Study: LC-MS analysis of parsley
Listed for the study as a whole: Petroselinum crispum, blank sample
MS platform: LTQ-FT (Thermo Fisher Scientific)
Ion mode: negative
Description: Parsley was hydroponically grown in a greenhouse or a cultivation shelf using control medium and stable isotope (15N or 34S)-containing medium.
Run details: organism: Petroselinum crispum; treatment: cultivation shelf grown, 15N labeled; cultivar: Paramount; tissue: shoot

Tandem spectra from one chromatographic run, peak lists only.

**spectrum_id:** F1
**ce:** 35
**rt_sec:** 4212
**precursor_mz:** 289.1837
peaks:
273.2968 [3%]
271.1967 [100%]
245.2500 [4%]
END

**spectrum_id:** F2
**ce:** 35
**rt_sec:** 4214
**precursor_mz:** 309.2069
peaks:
291.2976 [100%]
273.2158 [11%]
265.2466 [7%]
247.3013 [2%]
239.1640 [8%]
237.1407 [3%]
229.1995 [6%]
221.1229 [5%]
209.1640 [18%]
195.1687 [6%]
183.0327 [44%]
181.0607 [3%]
END

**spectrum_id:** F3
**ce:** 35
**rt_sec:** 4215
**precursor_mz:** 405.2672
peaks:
387.2722 [21%]
369.3294 [3%]
361.1997 [5%]
359.2295 [100%]
END

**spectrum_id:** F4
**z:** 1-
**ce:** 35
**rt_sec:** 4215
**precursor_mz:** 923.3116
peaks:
907.5327 [8%]
906.4979 [6%]
878.6470 [2%]
877.1432 [5%]
859.3625 [5%]
858.7179 [15%]
783.3387 [3%]
761.8179 [2%]
729.3242 [100%]
728.3392 [62%]
727.2488 [22%]
711.3253 [2%]
614.7541 [6%]
606.7261 [4%]
587.4305 [3%]
573.5257 [4%]
309.0398 [3%]
END

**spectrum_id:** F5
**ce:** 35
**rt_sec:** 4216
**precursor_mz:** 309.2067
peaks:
291.3365 [100%]
273.2131 [10%]
265.0918 [5%]
263.0459 [4%]
247.2673 [6%]
239.2399 [13%]
229.1755 [10%]
221.2004 [4%]
209.1521 [17%]
195.1371 [6%]
191.1347 [3%]
183.1365 [47%]
END

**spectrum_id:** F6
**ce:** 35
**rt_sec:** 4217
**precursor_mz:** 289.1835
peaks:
273.2567 [2%]
271.2189 [100%]
245.1961 [3%]
END

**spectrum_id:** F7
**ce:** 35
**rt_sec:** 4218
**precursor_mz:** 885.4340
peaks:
864.0870 [100%]
862.8264 [40%]
858.9067 [15%]
843.8015 [26%]
841.7766 [53%]
839.3136 [88%]
823.4395 [34%]
801.1064 [23%]
772.6546 [20%]
727.2642 [31%]
593.1847 [57%]
425.2300 [11%]
283.9800 [31%]
END

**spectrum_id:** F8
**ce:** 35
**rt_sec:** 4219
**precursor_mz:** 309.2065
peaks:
290.7595 [11%]
281.3335 [3%]
273.1928 [25%]
265.2349 [7%]
263.0084 [7%]
257.1313 [2%]
251.2373 [6%]
247.2650 [8%]
239.1573 [49%]
237.2578 [3%]
229.2907 [16%]
222.9648 [3%]
221.2350 [19%]
209.1100 [32%]
197.1897 [4%]
195.1139 [8%]
183.1696 [100%]
165.0884 [3%]
END

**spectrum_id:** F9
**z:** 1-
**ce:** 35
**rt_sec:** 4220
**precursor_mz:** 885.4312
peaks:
868.9816 [14%]
867.5800 [82%]
866.3901 [79%]
853.3289 [37%]
849.0717 [78%]
841.3655 [84%]
840.7565 [22%]
838.6722 [100%]
823.4748 [52%]
817.3815 [53%]
810.7991 [18%]
801.5349 [29%]
795.5660 [25%]
785.6146 [37%]
733.5114 [42%]
673.7757 [20%]
611.3394 [19%]
564.6633 [47%]
END

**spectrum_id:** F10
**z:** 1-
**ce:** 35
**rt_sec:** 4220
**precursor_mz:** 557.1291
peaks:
540.3126 [3%]
539.4143 [10%]
514.1000 [100%]
511.4853 [7%]
508.4346 [3%]
500.4794 [2%]
459.4666 [3%]
457.4731 [4%]
349.2422 [4%]
END

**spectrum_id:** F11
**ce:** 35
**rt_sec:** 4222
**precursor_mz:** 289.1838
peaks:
273.2801 [3%]
271.1927 [100%]
245.2411 [3%]
END

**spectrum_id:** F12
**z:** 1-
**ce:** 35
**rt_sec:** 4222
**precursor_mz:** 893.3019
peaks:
875.3599 [100%]
863.2628 [5%]
846.2636 [5%]
845.2654 [51%]
751.4755 [11%]
747.2296 [6%]
739.2236 [10%]
717.3820 [13%]
711.4112 [5%]
699.7611 [8%]
697.3161 [40%]
537.3655 [8%]
521.3548 [6%]
519.2252 [4%]
489.4581 [11%]
463.2237 [3%]
355.2863 [4%]
354.3197 [3%]
END

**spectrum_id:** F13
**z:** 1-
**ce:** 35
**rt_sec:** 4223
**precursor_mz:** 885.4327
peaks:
869.4162 [22%]
867.6278 [100%]
866.3056 [29%]
841.4175 [49%]
840.6839 [38%]
839.0717 [51%]
813.4311 [26%]
811.2711 [40%]
801.4782 [45%]
789.5592 [66%]
782.8372 [52%]
727.4232 [42%]
703.2326 [31%]
665.2943 [47%]
563.5195 [38%]
555.5324 [22%]
515.2048 [44%]
270.2882 [34%]
END

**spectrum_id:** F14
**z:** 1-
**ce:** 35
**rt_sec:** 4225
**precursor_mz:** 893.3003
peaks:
875.3349 [100%]
874.3554 [7%]
857.3415 [8%]
845.4025 [46%]
769.2625 [6%]
751.2902 [28%]
747.2094 [17%]
717.1840 [25%]
711.3642 [6%]
697.1996 [26%]
696.0894 [9%]
685.6837 [6%]
669.1544 [10%]
651.4254 [6%]
627.4652 [8%]
612.4450 [4%]
537.1047 [6%]
519.3015 [8%]
END

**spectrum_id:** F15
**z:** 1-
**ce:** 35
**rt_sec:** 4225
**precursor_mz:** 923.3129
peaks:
905.4139 [3%]
904.4915 [3%]
891.7465 [6%]
825.6074 [2%]
817.2864 [3%]
781.1863 [3%]
746.7022 [2%]
727.2834 [100%]
551.3245 [5%]
533.2786 [4%]
395.2800 [4%]
371.2661 [2%]
END

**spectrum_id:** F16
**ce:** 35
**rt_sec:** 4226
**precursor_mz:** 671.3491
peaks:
653.2830 [33%]
639.3206 [12%]
625.4631 [100%]
624.7750 [21%]
613.6781 [18%]
611.6118 [7%]
607.4902 [6%]
576.2864 [7%]
575.6298 [4%]
557.3641 [4%]
553.3925 [6%]
491.2495 [8%]
377.1606 [4%]
356.7188 [4%]
331.2744 [5%]
327.3478 [6%]
275.1879 [8%]
199.1194 [5%]
END

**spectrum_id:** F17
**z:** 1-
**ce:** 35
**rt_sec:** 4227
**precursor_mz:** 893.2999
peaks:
875.3832 [100%]
874.4121 [11%]
857.5402 [19%]
849.3315 [5%]
845.3898 [72%]
840.3980 [8%]
751.2646 [16%]
747.1151 [8%]
727.5547 [6%]
717.3392 [42%]
711.4400 [7%]
699.5076 [6%]
697.4349 [59%]
696.6678 [12%]
651.4714 [5%]
537.1520 [10%]
521.3971 [6%]
519.3232 [5%]
END

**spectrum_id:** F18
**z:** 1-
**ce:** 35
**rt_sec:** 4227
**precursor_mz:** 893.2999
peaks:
876.2244 [100%]
875.3658 [31%]
846.4997 [73%]
845.5042 [10%]
842.3947 [13%]
832.3710 [11%]
752.4593 [32%]
751.5551 [14%]
750.8699 [13%]
730.0613 [9%]
718.2960 [18%]
717.5681 [9%]
700.3429 [26%]
698.3386 [31%]
697.3717 [38%]
696.1837 [8%]
537.3663 [13%]
521.3091 [8%]
END

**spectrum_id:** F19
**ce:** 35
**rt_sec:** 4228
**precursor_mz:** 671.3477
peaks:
653.3919 [21%]
652.6527 [13%]
649.2492 [5%]
641.4153 [11%]
639.3654 [6%]
628.3145 [4%]
627.4182 [11%]
625.3638 [100%]
624.7597 [9%]
613.3555 [7%]
586.9666 [14%]
575.2368 [13%]
567.1260 [5%]
509.4374 [7%]
415.2366 [11%]
397.2764 [8%]
377.0558 [15%]
281.9084 [5%]
END

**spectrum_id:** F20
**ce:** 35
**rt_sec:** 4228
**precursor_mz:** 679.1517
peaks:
662.0699 [2%]
661.4695 [4%]
653.0402 [4%]
647.2776 [8%]
646.4714 [5%]
635.2798 [100%]
633.3975 [5%]
605.4625 [2%]
602.4013 [4%]
545.2168 [4%]
523.2198 [2%]
517.0651 [3%]
489.2129 [8%]
459.3641 [3%]
391.2646 [4%]
389.1429 [3%]
375.1267 [3%]
345.0442 [3%]
END

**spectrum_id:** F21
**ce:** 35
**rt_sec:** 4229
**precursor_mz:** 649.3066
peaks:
631.3424 [6%]
628.7932 [3%]
605.3121 [100%]
373.3016 [6%]
309.0961 [2%]
275.1662 [29%]
274.2685 [2%]
257.0985 [5%]
END

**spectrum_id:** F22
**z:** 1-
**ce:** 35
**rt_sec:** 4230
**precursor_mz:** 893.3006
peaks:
876.2973 [100%]
875.3335 [69%]
846.5510 [37%]
845.3616 [43%]
801.7570 [14%]
800.9919 [12%]
751.4101 [28%]
747.5525 [32%]
718.3122 [19%]
717.3466 [36%]
700.6592 [28%]
698.4199 [51%]
697.3078 [78%]
696.6223 [10%]
576.2800 [13%]
551.0733 [11%]
537.3468 [11%]
341.1273 [16%]
END

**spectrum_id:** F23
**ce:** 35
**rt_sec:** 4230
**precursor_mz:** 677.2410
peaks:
659.2657 [40%]
645.2060 [31%]
633.2796 [79%]
630.9489 [14%]
627.3572 [11%]
618.1655 [10%]
617.4330 [9%]
601.1636 [10%]
591.4756 [8%]
589.2308 [14%]
513.2675 [9%]
472.4857 [8%]
389.0219 [100%]
383.1845 [8%]
349.3519 [6%]
345.2070 [24%]
313.1456 [29%]
285.0695 [9%]
END

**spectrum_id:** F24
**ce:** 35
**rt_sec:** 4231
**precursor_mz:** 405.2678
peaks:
387.4243 [12%]
361.1674 [3%]
359.3127 [100%]
347.2059 [3%]
343.0831 [2%]
341.3754 [24%]
337.3987 [2%]
END

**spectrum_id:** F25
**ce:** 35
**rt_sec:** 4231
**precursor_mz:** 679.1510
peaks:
661.4440 [10%]
660.5009 [3%]
651.6533 [2%]
647.4507 [4%]
646.0952 [3%]
635.3062 [100%]
618.8742 [3%]
617.1461 [5%]
603.1957 [2%]
576.6723 [3%]
555.3994 [3%]
549.2347 [2%]
465.2874 [3%]
397.3547 [4%]
391.4031 [2%]
390.1450 [4%]
389.1989 [3%]
346.0422 [3%]
END

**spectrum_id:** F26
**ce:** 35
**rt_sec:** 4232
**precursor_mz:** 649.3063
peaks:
631.2305 [12%]
605.2731 [100%]
471.3800 [2%]
373.4014 [11%]
309.2957 [3%]
275.0752 [34%]
257.1040 [14%]
213.0919 [4%]
END

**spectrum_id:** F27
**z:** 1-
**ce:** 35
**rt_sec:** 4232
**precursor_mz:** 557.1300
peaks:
539.2040 [5%]
538.3509 [5%]
513.3209 [100%]
512.7015 [10%]
471.2560 [4%]
469.3188 [3%]
349.1311 [5%]
END

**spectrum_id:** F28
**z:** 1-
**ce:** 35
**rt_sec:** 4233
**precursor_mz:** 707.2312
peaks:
689.5246 [11%]
688.8654 [16%]
674.6611 [4%]
671.5128 [5%]
663.2531 [49%]
661.0600 [12%]
654.1369 [6%]
652.4927 [10%]
650.7574 [6%]
621.6103 [7%]
539.1300 [58%]
513.1393 [45%]
495.4457 [10%]
494.8020 [9%]
487.4043 [7%]
471.2471 [100%]
457.4652 [6%]
453.3556 [7%]
END

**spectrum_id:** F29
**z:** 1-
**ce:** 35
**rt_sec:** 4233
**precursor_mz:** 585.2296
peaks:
575.7305 [2%]
567.3948 [6%]
541.2492 [100%]
513.4208 [3%]
497.3558 [44%]
496.5536 [3%]
415.4037 [2%]
END

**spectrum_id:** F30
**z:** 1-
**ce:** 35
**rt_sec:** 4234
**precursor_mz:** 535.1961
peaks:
521.1060 [15%]
520.2851 [100%]
517.1046 [52%]
500.6044 [15%]
498.8467 [45%]
491.6740 [9%]
489.0854 [20%]
459.5287 [13%]
415.2082 [22%]
371.0547 [10%]
369.4257 [15%]
341.2985 [22%]
327.3555 [15%]
288.0737 [15%]
207.0674 [24%]
193.9774 [10%]
193.1088 [98%]
179.0486 [61%]
END

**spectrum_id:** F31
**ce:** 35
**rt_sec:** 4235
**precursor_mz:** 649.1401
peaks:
631.3088 [9%]
630.4969 [2%]
618.8589 [5%]
616.9092 [4%]
615.5005 [4%]
613.4500 [4%]
605.2380 [100%]
572.3098 [3%]
518.4310 [2%]
413.4113 [3%]
373.2748 [18%]
309.1478 [6%]
275.1257 [81%]
274.1624 [16%]
257.0933 [17%]
256.2064 [4%]
239.1867 [2%]
213.0794 [2%]
END

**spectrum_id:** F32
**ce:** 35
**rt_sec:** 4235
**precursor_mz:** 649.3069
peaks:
631.3676 [9%]
605.2457 [100%]
373.3134 [9%]
309.3190 [3%]
275.1091 [46%]
274.1244 [5%]
257.1348 [14%]
213.2589 [2%]
END

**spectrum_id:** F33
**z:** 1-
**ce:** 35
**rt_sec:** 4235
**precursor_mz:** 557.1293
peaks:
549.3162 [2%]
538.9581 [3%]
514.9391 [2%]
513.1954 [100%]
END

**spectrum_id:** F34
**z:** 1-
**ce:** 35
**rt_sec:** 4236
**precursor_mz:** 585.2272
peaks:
567.3652 [2%]
541.4144 [100%]
540.7124 [19%]
513.5090 [2%]
497.4794 [43%]
496.7344 [4%]
END

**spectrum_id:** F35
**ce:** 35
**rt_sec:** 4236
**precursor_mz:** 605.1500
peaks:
587.2653 [4%]
586.5383 [2%]
568.7722 [2%]
563.3428 [81%]
562.5972 [4%]
558.6926 [3%]
545.3009 [43%]
473.3100 [38%]
443.1120 [8%]
311.3210 [5%]
269.0112 [100%]
END

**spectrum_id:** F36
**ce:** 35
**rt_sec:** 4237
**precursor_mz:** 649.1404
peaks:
641.7968 [2%]
631.5825 [7%]
630.6262 [8%]
616.2383 [4%]
605.3271 [94%]
603.6186 [4%]
602.7786 [2%]
519.0544 [5%]
415.2816 [2%]
374.4506 [5%]
373.3764 [27%]
309.1382 [4%]
275.1322 [100%]
274.1565 [17%]
257.1752 [17%]
213.1981 [5%]
END

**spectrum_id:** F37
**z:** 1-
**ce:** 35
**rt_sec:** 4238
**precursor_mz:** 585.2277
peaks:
567.0963 [4%]
541.2986 [100%]
540.2672 [8%]
497.3296 [34%]
496.1978 [3%]
361.1422 [3%]
END

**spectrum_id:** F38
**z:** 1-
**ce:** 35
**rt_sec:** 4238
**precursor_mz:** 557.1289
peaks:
513.2011 [100%]
471.2465 [3%]
END

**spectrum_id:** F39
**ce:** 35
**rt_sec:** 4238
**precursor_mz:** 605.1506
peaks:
563.3171 [87%]
559.1998 [4%]
545.2356 [40%]
484.4599 [3%]
473.2109 [39%]
455.2852 [2%]
443.1794 [4%]
427.2464 [3%]
311.0663 [9%]
269.0625 [100%]
END

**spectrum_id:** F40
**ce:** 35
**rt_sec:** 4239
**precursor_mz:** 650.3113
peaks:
632.1866 [14%]
616.4821 [6%]
614.1390 [4%]
606.3571 [100%]
604.8737 [10%]
604.1497 [6%]
558.3026 [3%]
535.2579 [3%]
498.0557 [4%]
482.2258 [3%]
448.3883 [4%]
374.2290 [9%]
373.3374 [5%]
276.2008 [26%]
275.1061 [69%]
258.0657 [8%]
257.1810 [10%]
225.2375 [4%]
END

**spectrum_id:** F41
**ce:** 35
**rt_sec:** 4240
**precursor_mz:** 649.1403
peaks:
631.2075 [16%]
630.5490 [6%]
616.3976 [6%]
613.5253 [5%]
605.7941 [3%]
605.1144 [100%]
603.0545 [2%]
588.3730 [5%]
567.2515 [4%]
563.3262 [2%]
519.4433 [3%]
471.5719 [3%]
391.3345 [2%]
374.4604 [4%]
373.3770 [27%]
309.2043 [2%]
275.1726 [83%]
256.9698 [13%]
END

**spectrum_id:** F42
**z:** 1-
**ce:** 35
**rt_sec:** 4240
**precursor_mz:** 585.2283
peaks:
568.2949 [2%]
567.5620 [3%]
542.4197 [100%]
541.3054 [63%]
498.3168 [35%]
497.3868 [25%]
END

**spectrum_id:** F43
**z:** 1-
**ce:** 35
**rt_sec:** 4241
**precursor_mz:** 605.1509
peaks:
563.2553 [57%]
558.9051 [2%]
545.2225 [44%]
473.2915 [25%]
443.2233 [2%]
311.0976 [4%]
269.1500 [100%]
224.0869 [2%]
END

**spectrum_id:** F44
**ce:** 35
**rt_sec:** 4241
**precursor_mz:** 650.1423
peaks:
641.0997 [2%]
632.1220 [4%]
631.4167 [10%]
618.2978 [2%]
606.3973 [33%]
605.4122 [10%]
604.3972 [8%]
603.6749 [8%]
588.3260 [3%]
530.4805 [2%]
472.5349 [3%]
309.2622 [8%]
276.0856 [10%]
275.0651 [100%]
274.0913 [4%]
258.1788 [6%]
257.1360 [24%]
213.0124 [6%]
END

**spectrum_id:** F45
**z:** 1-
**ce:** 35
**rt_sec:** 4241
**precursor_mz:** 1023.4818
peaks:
1005.4187 [88%]
897.6074 [35%]
865.5333 [91%]
839.5863 [42%]
835.4097 [100%]
771.5474 [20%]
746.8075 [35%]
695.3422 [46%]
416.3884 [63%]
404.2489 [26%]
END

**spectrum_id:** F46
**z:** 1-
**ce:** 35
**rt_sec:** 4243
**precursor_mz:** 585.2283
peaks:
567.4001 [3%]
542.3111 [92%]
541.3043 [100%]
498.4136 [32%]
497.3675 [36%]
END

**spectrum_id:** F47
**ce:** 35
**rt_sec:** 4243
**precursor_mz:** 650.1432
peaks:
632.5349 [3%]
631.5153 [8%]
606.2139 [39%]
605.3422 [11%]
604.2584 [3%]
523.5815 [4%]
516.1767 [3%]
504.0609 [4%]
471.0341 [5%]
406.2377 [2%]
373.1962 [13%]
354.9600 [4%]
330.8348 [3%]
309.1136 [3%]
305.0785 [3%]
276.1911 [8%]
275.0886 [100%]
257.1328 [9%]
END

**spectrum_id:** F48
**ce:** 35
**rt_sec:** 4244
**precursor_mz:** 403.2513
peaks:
385.3916 [39%]
381.3192 [9%]
367.1719 [10%]
359.3033 [24%]
357.1840 [100%]
345.2730 [6%]
341.1284 [4%]
339.2963 [52%]
330.0469 [6%]
321.2864 [9%]
315.0949 [7%]
304.9781 [5%]
289.0678 [5%]
261.3195 [7%]
231.0663 [6%]
218.8261 [8%]
217.2540 [7%]
170.9288 [7%]
END

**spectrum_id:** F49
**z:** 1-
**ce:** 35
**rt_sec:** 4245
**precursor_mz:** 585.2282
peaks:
567.4178 [3%]
542.3121 [90%]
541.3151 [100%]
498.3756 [30%]
497.3244 [37%]
361.2055 [3%]
END

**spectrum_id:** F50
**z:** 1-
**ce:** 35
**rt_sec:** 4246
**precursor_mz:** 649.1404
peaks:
632.2789 [11%]
631.0389 [6%]
627.7521 [5%]
617.3920 [9%]
606.4200 [40%]
605.4302 [8%]
604.3909 [10%]
589.2633 [8%]
582.0222 [5%]
568.1531 [6%]
562.5466 [5%]
554.1393 [6%]
519.4690 [7%]
374.3972 [10%]
373.3944 [21%]
309.0262 [20%]
275.1682 [100%]
257.2726 [34%]
END

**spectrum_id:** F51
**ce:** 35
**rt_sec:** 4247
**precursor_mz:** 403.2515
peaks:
387.9746 [3%]
385.1729 [29%]
367.2729 [5%]
360.0818 [4%]
359.0417 [4%]
357.2688 [100%]
345.2133 [5%]
339.2859 [82%]
329.3455 [3%]
327.3657 [16%]
318.9774 [6%]
317.1836 [3%]
315.3542 [16%]
313.2384 [3%]
311.3534 [6%]
232.8742 [4%]
214.9792 [3%]
161.0874 [6%]
END

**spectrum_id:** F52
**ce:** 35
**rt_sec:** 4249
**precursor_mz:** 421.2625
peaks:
407.2183 [9%]
403.1552 [66%]
385.2813 [10%]
377.2418 [35%]
374.9643 [95%]
357.4284 [100%]
353.2567 [14%]
349.0424 [7%]
341.3661 [9%]
337.0098 [25%]
333.9444 [5%]
325.2901 [39%]
307.0948 [6%]
301.1003 [10%]
281.3414 [7%]
251.2426 [11%]
238.9635 [5%]
184.8687 [15%]
END

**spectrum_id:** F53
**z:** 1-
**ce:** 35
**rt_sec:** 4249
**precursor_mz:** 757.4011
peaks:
753.2270 [15%]
743.5112 [18%]
739.2458 [55%]
713.1935 [100%]
712.2010 [15%]
696.9886 [46%]
692.8481 [29%]
677.4898 [18%]
661.1414 [27%]
653.3553 [24%]
637.1837 [36%]
585.3998 [32%]
573.1705 [12%]
545.3892 [19%]
525.0845 [15%]
411.2426 [17%]
407.2399 [16%]
309.7075 [14%]
END

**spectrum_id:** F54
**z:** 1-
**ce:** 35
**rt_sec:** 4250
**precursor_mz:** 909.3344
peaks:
891.5436 [2%]
890.9388 [4%]
861.4388 [10%]
767.4575 [6%]
713.3646 [100%]
END

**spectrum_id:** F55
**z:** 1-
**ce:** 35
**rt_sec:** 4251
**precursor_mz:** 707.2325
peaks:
689.6412 [11%]
688.9509 [21%]
679.0975 [9%]
675.5309 [6%]
674.8636 [5%]
669.4809 [6%]
663.4698 [66%]
661.9481 [4%]
661.0737 [25%]
659.6034 [7%]
556.8681 [18%]
539.2038 [60%]
525.4515 [4%]
513.2297 [9%]
495.1858 [16%]
471.0888 [100%]
427.3217 [4%]
307.3130 [15%]
END

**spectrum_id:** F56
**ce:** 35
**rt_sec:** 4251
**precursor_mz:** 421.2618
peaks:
403.9751 [6%]
403.2729 [53%]
385.4221 [10%]
378.0559 [12%]
377.1657 [16%]
375.2234 [71%]
362.1122 [4%]
359.2017 [4%]
357.3250 [100%]
349.3131 [9%]
341.3489 [13%]
333.0709 [4%]
325.3890 [17%]
286.9539 [12%]
285.2753 [4%]
245.7440 [6%]
185.0766 [4%]
183.0969 [11%]
END

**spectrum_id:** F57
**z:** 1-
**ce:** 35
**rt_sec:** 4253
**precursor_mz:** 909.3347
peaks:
890.9300 [5%]
861.4551 [7%]
767.3878 [11%]
727.5896 [3%]
713.4033 [100%]
END

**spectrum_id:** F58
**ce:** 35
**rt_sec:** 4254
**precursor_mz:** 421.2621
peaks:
405.3105 [6%]
403.2753 [26%]
397.3509 [8%]
386.1407 [6%]
383.3071 [8%]
377.2946 [18%]
375.0935 [32%]
363.1242 [4%]
359.3085 [4%]
357.2710 [100%]
345.2740 [10%]
343.3530 [6%]
325.2734 [35%]
321.6507 [10%]
308.8383 [4%]
293.2482 [4%]
243.2689 [5%]
219.2167 [4%]
END

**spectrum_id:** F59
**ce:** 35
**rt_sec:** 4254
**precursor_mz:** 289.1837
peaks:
273.2119 [3%]
271.2047 [100%]
245.2592 [2%]
END

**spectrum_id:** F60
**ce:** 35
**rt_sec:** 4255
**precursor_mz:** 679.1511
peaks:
671.3548 [2%]
661.0391 [7%]
656.6297 [2%]
654.1526 [6%]
647.1599 [10%]
646.3071 [2%]
643.3732 [3%]
635.2889 [100%]
633.2297 [2%]
629.5560 [6%]
599.4355 [2%]
595.4807 [2%]
541.2301 [3%]
524.9369 [2%]
END

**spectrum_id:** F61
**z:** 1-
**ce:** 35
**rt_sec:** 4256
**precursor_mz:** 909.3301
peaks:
891.3989 [3%]
861.4890 [7%]
767.3483 [4%]
713.3544 [100%]
END

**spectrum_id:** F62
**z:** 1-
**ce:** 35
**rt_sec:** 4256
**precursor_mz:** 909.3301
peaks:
892.4628 [4%]
891.5148 [3%]
874.5074 [2%]
862.5558 [7%]
861.8187 [6%]
768.4334 [3%]
767.3345 [2%]
714.4313 [100%]
713.3661 [62%]
END

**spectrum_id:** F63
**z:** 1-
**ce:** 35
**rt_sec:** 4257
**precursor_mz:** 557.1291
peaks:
540.7176 [12%]
539.6193 [10%]
535.5970 [3%]
529.5583 [2%]
518.9020 [5%]
516.9773 [5%]
514.4059 [100%]
513.7811 [64%]
511.8002 [4%]
496.2803 [8%]
489.8029 [3%]
485.5567 [4%]
424.4474 [4%]
400.2896 [3%]
END

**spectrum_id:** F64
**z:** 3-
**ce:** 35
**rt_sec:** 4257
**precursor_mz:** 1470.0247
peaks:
1986.5448 [10%]
1965.0715 [12%]
1964.3495 [20%]
1857.3918 [8%]
1848.8162 [12%]
1454.7296 [52%]
1448.9858 [100%]
1448.3210 [12%]
1444.8824 [82%]
1444.2662 [7%]
1442.9142 [9%]
1440.0995 [24%]
1438.9137 [18%]
1365.5449 [16%]
1324.0190 [22%]
1309.4934 [94%]
1303.4561 [10%]
1299.4264 [8%]
END

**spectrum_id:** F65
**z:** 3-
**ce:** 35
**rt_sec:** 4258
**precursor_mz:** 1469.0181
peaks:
1986.9314 [13%]
1986.2302 [11%]
1964.9905 [15%]
1964.2904 [16%]
1857.5814 [11%]
1848.4811 [20%]
1454.7740 [71%]
1448.8160 [100%]
1444.8710 [81%]
1442.9135 [11%]
1440.3563 [19%]
1438.8195 [30%]
1377.4275 [10%]
1365.5242 [16%]
1323.9817 [22%]
1309.5525 [87%]
1303.4963 [13%]
1299.5831 [17%]
END

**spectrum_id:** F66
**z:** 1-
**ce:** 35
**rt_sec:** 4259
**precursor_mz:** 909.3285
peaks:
892.1653 [3%]
891.2570 [6%]
874.3991 [3%]
862.4683 [9%]
861.5467 [2%]
768.5303 [4%]
767.6080 [5%]
714.4462 [100%]
713.3428 [90%]
698.6528 [2%]
END

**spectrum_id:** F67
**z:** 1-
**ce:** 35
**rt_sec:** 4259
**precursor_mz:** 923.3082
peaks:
905.3071 [100%]
887.4282 [17%]
875.4671 [47%]
874.7607 [7%]
861.8881 [7%]
799.1542 [8%]
781.4167 [27%]
777.4230 [6%]
756.8981 [7%]
747.2882 [37%]
741.3883 [5%]
729.3646 [32%]
727.2533 [88%]
725.2349 [4%]
567.4088 [18%]
519.1909 [5%]
501.0937 [10%]
371.3310 [9%]
END

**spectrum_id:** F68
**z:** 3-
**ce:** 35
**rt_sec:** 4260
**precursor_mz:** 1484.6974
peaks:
1450.4963 [19%]
1431.2834 [15%]
1307.0480 [14%]
1252.4395 [16%]
1147.7362 [100%]
1125.6956 [67%]
1029.4755 [99%]
883.2004 [53%]
779.3479 [22%]
END

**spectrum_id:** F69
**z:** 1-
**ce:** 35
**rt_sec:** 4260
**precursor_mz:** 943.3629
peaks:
925.5371 [93%]
899.6446 [86%]
857.5535 [22%]
845.6607 [31%]
835.1005 [57%]
827.5002 [49%]
826.6420 [30%]
805.5220 [25%]
795.6650 [37%]
789.6246 [40%]
775.0576 [34%]
750.5649 [68%]
705.5126 [33%]
643.5849 [55%]
605.3128 [46%]
563.6573 [100%]
511.5580 [46%]
491.5198 [27%]
END

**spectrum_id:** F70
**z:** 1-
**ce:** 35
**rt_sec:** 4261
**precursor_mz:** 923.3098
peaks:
905.3034 [100%]
887.5278 [8%]
875.4030 [64%]
861.6423 [4%]
843.4344 [5%]
781.6164 [5%]
780.9941 [8%]
747.3129 [58%]
729.3886 [5%]
727.2764 [71%]
699.1479 [4%]
681.4882 [4%]
567.1940 [11%]
549.2324 [7%]
501.4124 [6%]
326.3051 [5%]
323.1537 [4%]
297.3211 [4%]
END

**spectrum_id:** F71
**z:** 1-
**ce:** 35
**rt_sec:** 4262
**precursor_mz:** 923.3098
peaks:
907.2966 [6%]
906.2905 [100%]
880.8267 [10%]
876.3212 [66%]
875.5120 [19%]
861.6888 [11%]
832.4234 [8%]
782.1596 [29%]
748.4628 [47%]
747.1945 [18%]
730.3019 [15%]
728.3436 [25%]
727.2938 [20%]
714.5829 [5%]
712.5083 [6%]
700.0878 [8%]
568.3280 [14%]
567.2009 [22%]
END

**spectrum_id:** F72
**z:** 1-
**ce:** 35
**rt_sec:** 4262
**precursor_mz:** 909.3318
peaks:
892.1418 [2%]
891.3763 [6%]
864.4294 [2%]
862.3900 [8%]
861.5743 [4%]
827.0333 [3%]
768.3160 [6%]
714.3442 [100%]
713.3235 [69%]
653.3431 [2%]
END

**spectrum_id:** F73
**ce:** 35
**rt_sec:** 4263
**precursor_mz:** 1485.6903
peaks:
1274.3616 [85%]
1015.7721 [100%]
951.5743 [41%]
END

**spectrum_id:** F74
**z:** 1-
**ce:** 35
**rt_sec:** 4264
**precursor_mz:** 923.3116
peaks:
905.4041 [100%]
887.3062 [9%]
879.1216 [3%]
875.3232 [51%]
831.3635 [3%]
781.3975 [22%]
780.7834 [3%]
747.3326 [40%]
729.1937 [23%]
727.3295 [45%]
726.2308 [3%]
681.4868 [3%]
567.3657 [16%]
551.2911 [12%]
549.1777 [4%]
519.3104 [4%]
505.4745 [4%]
354.1927 [4%]
END
